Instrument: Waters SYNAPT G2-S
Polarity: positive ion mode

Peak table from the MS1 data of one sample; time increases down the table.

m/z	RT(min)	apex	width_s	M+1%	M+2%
761.0945	10.49	7.5e3	16	-	-
825.8845	10.49	6.6e3	43	-	-
845.1432	10.49	6.3e3	46	-	-
761.2455	10.49	5.9e3	21	171	-
818.9342	10.49	5.8e3	35	-	-
821.0755	10.49	5.7e3	39	-	-
803.3403	10.49	5.7e3	35	-	-
832.0707	10.49	5.0e3	48	-	-
827.0519	10.58	1.4e4	38	64	-
796.3951	10.58	1.1e4	21	-	-
827.6623	10.58	8.8e3	74	-	-
805.2657	10.58	7.6e3	35	-	-
848.1408	10.58	7.2e3	48	127	-
827.3570	10.58	7.2e3	67	-	-
842.4065	10.58	6.7e3	30	-	-
825.9274	10.58	6.3e3	51	-	-
839.2044	10.58	5.5e3	53	-	-
801.8524	10.58	4.9e3	55	-	-
848.2420	10.64	8.3e3	25	111	-
793.1117	10.64	7.9e3	34	-	-
836.5582	10.64	7.2e3	43	-	-
830.5605	10.64	6.7e3	43	-	-
824.9156	10.64	6.5e3	43	-	-
836.2026	10.64	5.9e3	56	-	-
848.0704	10.64	5.7e3	43	162	-
820.4027	10.79	8.8e3	25	-	-
849.6211	10.79	6.9e3	34	-	-
838.2867	10.79	5.4e3	21	-	-
781.5217	10.79	5.0e3	30	-	-
843.1419	10.79	4.9e3	30	-	-
462.2650	10.87	1.1e4	39	-	-
763.7676	10.87	6.2e3	42	-	-
849.0591	10.87	5.7e3	26	-	-
836.4872	10.87	4.4e3	26	-	-
846.0142	10.87	4.1e3	35	-	-
812.9254	10.87	4.1e3	30	-	-
848.4990	10.93	7.0e3	51	-	-
842.0412	10.93	6.5e3	34	-	-
848.4334	10.93	5.1e3	42	-	-
831.4148	10.93	4.8e3	21	-	-
